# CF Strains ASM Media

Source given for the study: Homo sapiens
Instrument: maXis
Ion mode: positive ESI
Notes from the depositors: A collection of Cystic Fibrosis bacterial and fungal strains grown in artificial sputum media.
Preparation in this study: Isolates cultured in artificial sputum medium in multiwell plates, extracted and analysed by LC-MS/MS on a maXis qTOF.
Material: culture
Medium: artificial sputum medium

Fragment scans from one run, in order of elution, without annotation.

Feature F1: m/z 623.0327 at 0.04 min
mz,intensity
96.8633,15
268.9843,16
289.9395,22
320.9602,15
331.9464,17
349.9820,15
393.9697,24
413.9734,17
415.9781,20
455.9873,19
475.9867,21
477.9885,44
496.0097,16
538.0364,15
540.0042,100
541.0091,22
558.0081,32
623.0282,76

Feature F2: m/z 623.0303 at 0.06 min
mz,intensity
98.9838,19
247.9320,19
285.9521,16
351.9620,19
352.9372,15
354.9792,13
393.9734,17
411.9980,14
414.9864,14
455.9822,26
457.9772,14
458.9991,16
475.9864,13
477.9857,45
540.0056,100
540.9992,16
558.0205,32
623.0301,92

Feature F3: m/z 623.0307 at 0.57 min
mz,intensity
208.9693,10
210.0511,18
227.9807,11
269.9245,11
311.9438,15
332.9583,12
351.9597,11
393.9755,16
410.6817,12
413.9761,17
446.3587,11
455.9851,10
475.9932,14
477.9908,28
540.0069,61
558.0119,11
569.7059,12
623.0314,100

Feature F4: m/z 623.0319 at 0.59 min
mz,intensity
267.9439,10
269.9410,11
314.3394,11
329.9533,16
331.9528,21
413.9776,10
414.9553,10
415.9845,15
435.1208,12
455.9842,25
457.9847,11
475.9995,20
477.9856,32
540.0067,83
541.0026,17
558.0177,23
559.0035,11
623.0298,100

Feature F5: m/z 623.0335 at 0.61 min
mz,intensity
245.9357,15
248.9781,15
269.9327,14
291.0885,16
291.9404,17
309.9531,24
351.9544,24
395.9635,14
413.9773,35
448.1963,16
455.9868,18
475.9951,38
477.9938,33
531.8862,17
540.0089,93
541.0095,23
558.0154,29
623.0317,100

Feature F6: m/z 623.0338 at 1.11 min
mz,intensity
66.9741,18
186.9599,27
244.0972,16
252.1977,18
331.9532,27
375.9890,17
393.9748,28
395.9695,24
415.9725,44
416.0363,19
457.9893,22
475.9948,36
477.9877,42
540.0067,100
541.0223,21
558.0203,30
620.8955,16
623.0341,84

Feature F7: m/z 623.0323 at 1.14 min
mz,intensity
186.9699,14
274.9409,20
290.9244,13
300.7961,17
336.9489,14
351.9583,21
391.9853,16
393.9654,39
413.9699,21
415.9738,31
455.9896,26
457.9747,17
476.0006,33
477.9876,41
540.0049,100
558.0126,39
559.0211,20
623.0312,80

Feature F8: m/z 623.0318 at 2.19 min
mz,intensity
204.9768,13
268.9918,13
289.9463,23
291.9412,17
373.9626,19
393.9666,34
413.9724,37
455.9935,25
457.9821,14
475.9980,32
477.9919,39
478.9553,14
495.9923,15
540.0016,64
541.0134,15
558.0140,26
620.6328,15
623.0311,100

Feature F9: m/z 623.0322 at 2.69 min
mz,intensity
82.9758,19
145.0947,20
287.9480,21
311.9554,21
331.9513,19
333.9460,32
353.9545,21
393.9635,30
413.9813,19
415.9701,33
455.9917,29
457.9898,19
475.9889,25
477.9886,67
528.2743,19
540.0059,100
558.0190,58
623.0346,56

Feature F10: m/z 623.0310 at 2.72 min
mz,intensity
184.9711,22
251.1603,21
256.1466,19
290.9268,27
294.0156,20
351.8892,19
351.9537,34
353.9559,29
363.8356,20
373.1751,39
393.9654,37
396.9844,19
457.9881,28
477.9873,30
540.0056,100
541.0094,44
558.0208,27
623.0365,93

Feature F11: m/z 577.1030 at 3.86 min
mz,intensity
120.0752,16
226.1203,13
257.1176,12
263.0224,13
302.1489,12
312.0627,13
394.0087,17
399.0264,12
400.2622,13
411.0182,15
411.8502,13
412.0358,18
429.0291,100
447.0485,15
485.0602,32
486.0592,19
503.0696,13
516.2179,13

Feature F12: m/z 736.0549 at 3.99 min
mz,intensity
86.0604,14
115.0368,13
184.0688,14
204.0839,14
214.1412,12
225.9617,16
229.1552,13
486.8700,16
525.6268,14
566.0522,13
566.4685,15
582.7166,14
606.9854,13
615.2311,13
623.1304,15
644.0100,100
645.0034,13
645.0220,18

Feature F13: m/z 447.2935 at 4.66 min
mz,intensity
112.0226,16
124.1100,15
131.0086,12
140.0229,14
159.0313,13
190.9582,15
203.1056,13
213.0462,18
238.8798,13
244.9457,13
246.1356,13
255.9555,13
259.1393,12
263.0257,18
263.0772,13
315.1112,14
327.2372,16
447.2919,100

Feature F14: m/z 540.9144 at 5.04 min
mz,intensity
160.0431,18
200.9539,27
202.9529,42
210.0688,52
352.9487,80
353.9528,19
354.9462,70
355.9461,19
356.9444,19
379.0326,100
380.0362,35
381.0310,63
381.0853,26
382.0351,28
444.9250,21
459.9408,22
538.9284,32
540.9143,67

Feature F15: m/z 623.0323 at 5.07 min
mz,intensity
182.9729,25
191.9592,34
351.9574,20
391.9750,24
393.9730,42
411.9911,23
413.9785,27
415.9800,26
416.9581,21
475.9915,37
477.9884,43
478.9792,28
540.0071,100
558.0176,32
559.0135,20
584.8879,36
621.4397,21
623.0271,82

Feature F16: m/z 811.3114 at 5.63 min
mz,intensity
208.9720,3
268.0659,3
330.7563,3
367.2559,3
388.9730,3
409.1606,13
410.1634,5
411.1770,3
419.1682,3
423.2724,3
425.1374,100
425.2061,3
426.1396,35
427.1328,27
429.0255,3
433.0907,3
552.5050,3
698.0044,3

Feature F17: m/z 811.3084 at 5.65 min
mz,intensity
187.0259,2
220.0607,2
231.0885,3
267.1262,2
329.1316,2
331.0240,2
387.9701,3
388.1777,3
409.1657,7
410.1705,4
424.8607,2
425.1357,100
426.1389,39
427.1356,14
427.2077,2
428.1332,3
609.0157,3
644.9933,2

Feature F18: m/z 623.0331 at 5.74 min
mz,intensity
213.9612,21
247.9353,21
274.9348,20
333.7130,18
353.9616,24
393.9688,23
409.1607,36
415.9675,24
457.9934,20
477.9877,50
520.0236,22
530.8086,19
540.0042,64
541.0041,20
558.0208,61
560.0205,19
621.4084,20
623.0320,100

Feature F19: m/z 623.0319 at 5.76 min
mz,intensity
188.0085,24
204.9768,27
288.9923,20
331.9546,29
350.9535,23
355.9500,27
393.9695,33
409.1839,28
415.9753,44
455.9911,23
475.9827,26
476.0883,23
477.9832,72
494.0077,22
540.0074,100
558.0234,39
621.4319,25
623.0312,99

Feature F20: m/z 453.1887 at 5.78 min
mz,intensity
84.0822,13
87.0424,11
122.0964,9
133.0757,13
135.0782,10
157.0621,14
164.9360,9
171.1355,9
173.0966,9
197.1274,11
265.9902,12
285.0186,10
285.1025,12
319.1218,14
332.1604,10
343.2099,10
390.2206,9
453.1888,100

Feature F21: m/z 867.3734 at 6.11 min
mz,intensity
77.1044,3
196.0849,2
262.8064,2
286.9616,2
313.0538,2
318.0432,2
364.8293,2
415.2154,4
437.1951,12
438.2043,5
439.1967,5
453.0460,2
453.1661,100
454.1695,22
455.0896,3
455.1694,15
456.1674,3
457.1909,2

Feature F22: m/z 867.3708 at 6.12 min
mz,intensity
151.0056,3
186.0808,3
265.9771,3
415.2079,3
421.7683,3
429.4451,3
437.1911,12
438.2030,7
452.1426,3
453.1661,100
454.1707,30
454.3051,3
455.1671,8
605.6689,4
689.0050,4
756.9631,3
804.4177,3
865.4417,3

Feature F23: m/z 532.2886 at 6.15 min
mz,intensity
91.0565,9
111.0443,6
118.0872,6
133.0654,6
135.0828,13
140.0675,6
147.0237,9
206.9023,7
215.9837,9
326.2742,6
332.0988,7
359.2391,6
436.8840,6
437.1907,100
438.1963,59
438.8765,6
439.1959,12
475.1866,6

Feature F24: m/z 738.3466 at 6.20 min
mz,intensity
115.0366,13
123.1177,13
229.1345,12
290.9321,17
324.1393,25
335.2399,16
338.1542,15
385.1757,14
415.2906,15
437.1945,100
438.1949,50
548.4801,16
575.1605,13
599.4971,13
629.2698,13
644.0131,18
645.0117,14
645.1510,13

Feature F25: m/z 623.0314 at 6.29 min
mz,intensity
129.0251,19
164.9256,20
189.1657,21
267.1258,22
267.9404,21
274.9372,20
331.9548,22
349.9707,28
353.9513,21
393.9683,31
395.0255,27
415.9763,32
475.9943,28
477.9857,42
540.0067,74
541.0054,26
558.0172,45
623.0295,100

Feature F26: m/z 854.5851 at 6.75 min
mz,intensity
117.0946,45
184.0691,28
312.2033,31
339.2956,29
380.1865,32
386.2023,29
395.1565,33
443.1973,40
465.1183,29
476.2143,33
540.6036,34
572.3796,35
603.5287,35
715.6502,34
726.1913,42
793.6246,40
818.1885,32
854.5926,100

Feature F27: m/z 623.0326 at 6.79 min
mz,intensity
182.9706,19
229.9268,17
258.0112,19
285.0358,23
287.0058,18
287.9428,18
289.1584,23
351.9564,18
395.0107,21
415.1816,19
455.9851,23
457.9887,21
476.0109,33
477.9929,35
478.0602,18
540.0090,100
558.0232,22
623.0316,67

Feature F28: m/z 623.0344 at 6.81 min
mz,intensity
99.9991,32
125.9917,45
225.9352,30
269.9342,39
299.2950,33
336.9491,30
353.9537,38
393.9677,75
413.9813,39
415.9735,33
455.9853,51
469.0797,36
475.9913,42
477.9895,48
540.0076,77
558.0101,83
621.3763,33
623.0325,100

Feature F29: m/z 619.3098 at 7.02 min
mz,intensity
87.0425,14
105.0711,17
186.7759,19
218.9180,14
245.0826,14
286.0129,18
371.9641,15
413.9657,30
467.2084,22
475.9955,23
477.9908,24
478.9946,22
499.3982,16
540.0105,70
558.0174,36
558.0886,20
588.7358,18
619.3113,100

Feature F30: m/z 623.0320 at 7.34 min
mz,intensity
77.9938,25
215.1492,23
255.2311,27
269.9408,25
282.2803,28
290.9152,26
325.1014,30
341.2979,38
413.9765,23
455.9825,35
465.2393,29
475.9876,31
477.9886,32
526.2947,27
540.0016,91
558.0112,27
588.5963,23
623.0345,100

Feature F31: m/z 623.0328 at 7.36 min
mz,intensity
146.9805,16
168.0061,17
204.9769,21
227.1290,16
253.0698,18
271.1145,17
333.9455,16
394.9630,17
396.9487,22
413.9793,16
417.9768,16
465.2317,17
465.2729,16
477.9829,23
540.0033,99
541.0190,47
558.0157,39
623.0328,100

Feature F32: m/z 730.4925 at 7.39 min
mz,intensity
81.0693,18
176.0724,14
184.0727,100
203.1367,21
210.0854,16
222.1800,15
288.8640,21
337.3832,17
390.2997,37
395.2591,16
441.2784,19
468.1841,15
526.2976,16
549.6862,19
571.0866,17
626.7189,16
706.4323,16
727.4631,16

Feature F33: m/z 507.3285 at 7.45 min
mz,intensity
86.0974,12
93.0718,12
96.0201,13
103.0737,12
111.1073,13
115.0409,10
136.0616,11
186.1245,10
194.1193,10
240.0304,10
241.2237,10
247.0004,10
260.9570,11
326.0842,11
342.2975,11
351.9898,12
505.3197,14
507.3296,100

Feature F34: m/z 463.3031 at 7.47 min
mz,intensity
98.1038,16
111.0423,12
118.0602,16
137.0306,14
137.1353,14
165.0255,14
179.0923,14
188.1122,13
202.1069,13
204.1155,16
225.1083,12
231.0915,16
272.8388,17
273.1377,13
293.1299,13
335.1853,13
391.2031,14
463.3043,100

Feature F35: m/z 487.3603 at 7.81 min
mz,intensity
93.0687,14
100.0408,9
107.0877,12
133.1056,13
161.0557,13
177.1238,13
184.0960,10
188.0249,9
207.0997,10
228.1936,11
242.2837,12
249.0727,9
272.2316,10
288.8911,9
298.2777,11
335.8697,10
485.3849,9
487.3605,100

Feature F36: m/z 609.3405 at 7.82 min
mz,intensity
102.0650,6
142.1194,8
162.0588,6
165.1275,5
184.0717,7
208.1050,6
227.1858,5
229.1465,6
230.1466,6
343.2210,6
345.2384,6
357.1963,9
459.1442,6
467.3728,7
468.3759,9
514.1831,7
553.4164,7
609.3398,100

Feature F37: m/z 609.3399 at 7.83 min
mz,intensity
110.0683,6
169.1519,6
173.1123,7
184.0714,8
194.1164,9
278.1871,6
315.1888,7
323.9052,6
352.1425,8
354.1410,7
369.3348,6
381.1754,6
463.4221,6
491.3195,6
505.1093,5
574.3740,5
580.9575,6
609.3358,100

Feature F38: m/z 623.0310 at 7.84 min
mz,intensity
86.0955,22
184.0681,56
258.9025,21
264.2693,40
331.9539,48
352.9375,28
393.9666,47
411.2010,22
416.9571,32
419.2820,22
475.9886,31
477.9877,33
540.0067,84
558.0156,30
559.0469,24
619.4474,63
620.4401,78
623.0343,100

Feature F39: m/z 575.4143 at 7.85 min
mz,intensity
133.0643,9
155.0284,8
164.9309,9
170.1902,10
264.2747,7
268.1700,7
311.2522,8
321.1705,9
324.2379,6
331.1468,9
395.2710,10
403.2146,9
415.3350,9
435.2983,7
496.3465,8
510.4891,8
573.4453,7
575.4136,100

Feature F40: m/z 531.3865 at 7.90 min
mz,intensity
233.0661,9
234.8661,9
251.1414,10
256.9330,10
277.1274,11
315.0797,12
323.8017,9
337.2338,11
343.1292,11
343.2287,10
357.1966,10
361.2354,11
381.8902,10
383.3250,10
507.1620,9
520.5089,11
522.4926,12
531.3868,100

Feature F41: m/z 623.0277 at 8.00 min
mz,intensity
184.0772,20
205.9885,21
246.9504,20
247.1222,21
269.9363,26
291.1119,21
368.3425,26
393.9743,37
413.9725,23
477.9958,27
483.4100,44
485.4158,23
520.0009,21
540.0029,67
541.0143,20
619.4435,23
621.5001,23
623.0310,100

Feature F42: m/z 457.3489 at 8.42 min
mz,intensity
135.1128,8
138.0585,12
184.0692,15
214.0918,17
220.0693,11
229.0741,8
235.2120,11
261.1428,14
306.1110,14
345.2750,13
378.3124,15
382.3403,15
383.3476,7
407.0914,12
438.3326,9
439.3427,9
443.3475,8
457.3492,100

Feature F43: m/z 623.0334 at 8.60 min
mz,intensity
184.0809,33
242.2869,19
253.1584,23
264.2680,50
283.2864,20
303.3320,24
351.9547,27
393.9725,21
398.0464,26
413.9870,47
415.9651,21
475.9922,28
477.9927,20
540.0034,59
540.0770,20
558.0223,21
558.0829,20
623.0312,100

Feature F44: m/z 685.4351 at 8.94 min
mz,intensity
113.1300,8
132.0139,8
144.0908,8
149.0822,10
151.1108,7
167.9855,9
184.0718,22
197.0884,8
242.3067,10
253.1615,8
324.1414,7
384.3140,11
553.3268,12
623.3818,7
623.5087,7
669.6089,8
681.4868,8
685.4355,100

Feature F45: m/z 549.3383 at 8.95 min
mz,intensity
133.0666,20
162.0715,19
225.0727,27
247.1034,21
262.1528,22
371.1595,16
377.1955,100
389.1927,17
419.2090,26
420.2067,18
437.2091,22
489.3137,70
490.3296,22
495.3243,17
508.2954,18
518.8365,26
547.3842,27
549.3397,61

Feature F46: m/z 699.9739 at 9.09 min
mz,intensity
86.1028,8
117.0909,17
184.0734,100
186.1243,12
201.1301,11
215.1431,8
233.1739,17
244.1591,8
255.1546,9
426.3736,8
456.3965,8
505.3369,7
557.4169,9
592.2998,8
605.5561,8
645.0393,10
678.6971,11
685.5605,9

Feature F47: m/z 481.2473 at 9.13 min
mz,intensity
135.1199,12
159.0815,12
172.1095,10
184.9440,14
205.1904,15
211.1241,14
235.0485,18
253.3070,13
275.0839,17
291.1525,10
313.2794,12
326.2780,10
326.3031,15
425.1830,13
425.2152,12
426.1822,10
439.2808,12
481.2477,100

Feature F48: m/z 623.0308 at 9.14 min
mz,intensity
95.0874,24
127.1289,23
139.0719,20
184.0738,63
247.0128,25
254.2760,19
264.2686,100
285.9558,22
379.2105,21
445.1329,22
446.2870,21
477.9960,20
478.0294,25
540.0096,48
577.3365,20
604.6282,20
621.2374,32
621.4215,21

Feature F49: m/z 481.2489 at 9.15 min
mz,intensity
85.1007,19
109.1029,25
131.0861,16
147.0818,16
172.9818,19
210.1002,17
239.2397,19
264.2687,17
269.3045,17
284.3349,18
292.2630,17
293.2528,16
338.3959,17
425.1837,41
439.2729,22
465.5220,18
478.1864,19
481.2480,100

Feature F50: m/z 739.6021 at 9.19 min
mz,intensity
109.1152,10
149.1331,9
184.0728,100
185.0791,14
195.0010,11
272.2514,10
306.3340,10
381.2966,59
382.2953,46
558.4807,13
559.4729,11
599.4966,14
601.5191,17
602.5152,11
603.5325,12
682.4745,21
735.4417,9
737.4803,12

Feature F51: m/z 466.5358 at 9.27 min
mz,intensity
97.0671,7
97.1043,9
129.0210,9
156.0153,8
175.0350,8
177.1029,8
179.0659,7
184.0720,7
215.2573,7
226.0819,9
242.2855,9
269.0338,11
282.2805,8
351.7440,9
419.7632,7
430.4354,7
464.3862,6
466.5359,100

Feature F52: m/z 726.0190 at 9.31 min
mz,intensity
136.0597,14
146.9805,16
184.0744,37
186.1275,15
200.1168,15
215.1435,17
233.1783,23
263.2678,15
319.2110,14
337.2777,24
361.1599,15
465.3416,18
587.4704,29
589.4770,15
647.0310,16
664.4598,30
685.4309,100
686.4455,33

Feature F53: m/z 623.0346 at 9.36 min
mz,intensity
175.1480,45
246.9255,48
264.2661,93
265.1645,48
265.2568,59
349.9649,68
379.3113,48
393.9704,60
413.9893,44
453.9967,44
475.9992,67
478.9776,58
540.0034,71
541.0247,45
558.0146,50
620.3643,62
621.2773,58
623.0422,100

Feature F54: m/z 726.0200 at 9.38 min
mz,intensity
117.0941,37
145.9989,15
175.1331,26
184.0726,29
186.1236,35
215.1463,16
216.1973,17
220.1405,15
233.1772,20
250.2036,14
292.2187,15
381.2999,14
522.8743,15
587.4604,15
589.5783,14
685.4353,100
686.4310,62
687.4395,17

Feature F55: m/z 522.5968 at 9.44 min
mz,intensity
155.0160,11
184.0744,9
189.0893,10
193.1233,9
200.2065,9
209.2277,11
271.3139,12
285.1830,13
312.3296,13
330.1490,10
350.4137,9
353.7968,16
381.3150,27
396.2357,9
478.3072,9
504.9974,9
505.5113,9
522.5968,100

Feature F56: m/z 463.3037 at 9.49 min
mz,intensity
88.0693,29
95.0797,29
121.1057,41
123.1178,35
137.0609,32
147.9364,31
157.0448,27
193.0269,33
203.8175,37
225.1412,32
228.2659,28
264.9670,28
321.2065,29
351.1775,41
352.1764,26
378.1894,34
379.2649,33
463.2979,100

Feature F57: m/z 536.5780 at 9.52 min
mz,intensity
139.1047,28
160.1287,30
188.0876,30
191.1753,38
239.1779,30
282.2851,27
284.2938,38
340.3582,35
367.2748,33
378.1852,27
399.1893,31
400.3777,30
495.2621,31
497.2903,58
504.3635,33
518.5330,31
522.5338,32
536.5749,100

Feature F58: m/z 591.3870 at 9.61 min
mz,intensity
118.0882,10
128.0876,8
165.1070,11
184.0716,10
213.2434,9
308.2852,8
310.3119,13
310.3444,8
311.2625,9
347.1467,8
368.1437,9
433.2435,8
435.8043,10
477.3164,11
479.2621,18
480.2622,19
588.5545,10
591.3852,100

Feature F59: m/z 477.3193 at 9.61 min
mz,intensity
97.1021,14
100.9554,11
136.0897,14
153.0543,13
196.0932,13
253.0759,21
256.1621,11
278.2798,12
296.1665,13
303.1517,11
316.9699,14
353.2735,11
356.2200,12
357.2562,12
362.3049,15
365.1922,16
366.1935,25
477.3157,100

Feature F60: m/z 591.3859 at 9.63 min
mz,intensity
173.1330,12
207.0965,12
335.2465,13
349.1151,14
352.2426,16
367.1367,14
433.2761,12
449.0114,12
449.4117,13
477.3289,15
479.2578,50
480.2670,21
481.2577,26
537.3077,16
588.5398,23
589.4153,12
589.5590,12
591.3887,100

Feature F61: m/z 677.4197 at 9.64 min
mz,intensity
146.9850,14
252.1878,12
260.1157,16
278.2828,13
352.3397,12
352.7241,13
495.2589,21
505.2784,25
552.3285,14
577.5216,17
589.3523,14
607.3871,17
608.3969,17
617.4012,25
618.4077,14
674.4541,17
675.4451,13
677.4177,100

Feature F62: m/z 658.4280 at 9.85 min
mz,intensity
144.0692,16
147.0792,12
168.1348,13
247.1510,12
255.8156,12
256.1336,17
264.2754,15
274.1430,25
292.1527,20
310.1653,17
405.2209,12
431.3466,13
486.2880,13
487.3312,15
546.3138,14
598.4034,30
599.4174,14
658.4236,100

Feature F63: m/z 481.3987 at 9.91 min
mz,intensity
120.0968,46
122.1006,44
131.0880,45
134.0910,45
139.1115,49
148.1149,72
149.0915,41
149.1110,71
168.1191,57
176.1067,100
195.1172,73
204.1008,93
222.1116,64
238.0597,47
240.1211,41
254.2879,43
256.3003,45
462.5145,43

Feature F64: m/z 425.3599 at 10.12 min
mz,intensity
81.0694,14
123.0406,12
135.0968,10
139.0344,11
151.1499,13
158.0628,10
160.1992,12
162.1374,12
163.1108,16
167.0387,11
214.2609,13
225.0964,12
299.1643,13
311.2980,15
367.2599,13
407.3083,15
411.8385,12
425.3598,100

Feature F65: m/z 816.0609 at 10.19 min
mz,intensity
93.8682,13
157.1039,18
175.9855,16
184.0737,100
186.1279,36
215.1449,14
216.1446,13
273.1836,21
363.9150,15
577.5170,18
616.6050,31
617.6025,15
618.6152,19
634.6099,32
706.3375,13
796.6694,41
798.6797,16
814.5315,22

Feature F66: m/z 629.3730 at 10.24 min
mz,intensity
89.0664,11
145.1211,12
175.1322,13
192.1359,13
225.0773,11
283.2697,12
301.1307,12
305.2531,11
368.3120,14
374.8798,12
436.2656,12
439.2226,11
545.3610,11
555.9965,15
563.4788,12
582.3771,13
627.5857,14
629.3768,100

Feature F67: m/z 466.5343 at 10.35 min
mz,intensity
85.0987,5
133.0849,5
140.0699,5
141.1471,4
184.0771,4
185.1818,4
205.1163,4
242.2830,9
270.3130,6
271.3140,4
287.1873,4
311.2872,5
323.3437,4
326.3143,7
368.3384,5
409.1558,4
423.3523,7
466.5358,100

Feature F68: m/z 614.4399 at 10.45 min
mz,intensity
145.0996,11
175.1401,14
203.1341,10
257.0987,11
282.2778,11
283.1794,10
284.8176,10
295.1585,9
311.3213,11
328.3462,11
369.3543,11
390.1822,26
411.3224,13
427.3640,10
502.3133,31
504.3272,10
566.5738,18
614.4396,100

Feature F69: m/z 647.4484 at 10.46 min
mz,intensity
108.0795,12
114.1281,12
254.0765,11
264.2686,60
265.2714,19
282.2697,18
282.8217,14
312.2984,13
325.3058,11
330.9916,12
508.4525,12
533.3215,12
535.3220,23
536.3297,11
590.2806,13
602.4846,13
616.5792,12
647.4462,100

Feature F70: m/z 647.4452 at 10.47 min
mz,intensity
87.0461,8
95.0873,7
97.1041,8
252.2703,9
262.2509,12
264.2700,33
265.3227,7
282.2818,15
283.2681,9
415.2295,7
423.2027,11
535.3240,14
546.5215,7
554.0336,8
587.5464,14
630.6213,10
644.5972,10
647.4470,100

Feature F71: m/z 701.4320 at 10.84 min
mz,intensity
87.0463,5
104.1104,8
184.0742,51
203.1371,5
264.2715,6
265.2779,7
309.1939,5
365.2249,4
386.4216,4
463.3672,4
606.4009,4
625.4069,4
655.9510,4
676.4425,4
686.5668,4
698.4465,6
698.9697,5
701.4306,100

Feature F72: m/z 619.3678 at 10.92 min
mz,intensity
95.0835,19
115.9681,17
222.8681,16
264.2732,32
265.2711,27
283.2998,17
289.9463,18
310.3132,27
351.9487,16
352.3553,17
357.3581,18
393.9731,19
499.3584,16
540.0038,29
559.4092,17
616.5524,16
617.4678,20
619.3636,100

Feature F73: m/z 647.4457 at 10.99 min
mz,intensity
109.1004,16
190.1730,13
193.0506,16
199.1724,12
211.0596,13
234.0831,12
252.2627,21
264.2664,52
265.2679,18
282.2728,11
422.7971,12
444.3059,12
535.3239,30
588.5335,13
589.5330,19
602.5558,11
645.4017,11
647.4447,100

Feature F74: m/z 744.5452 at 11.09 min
mz,intensity
96.9221,49
158.1277,34
184.0769,34
223.1026,59
251.0950,57
252.1062,37
269.1002,62
270.0974,37
309.1481,37
364.2223,36
599.5104,60
603.5361,58
605.5475,86
606.5588,60
619.6677,35
625.0035,39
742.5253,100
744.5363,52
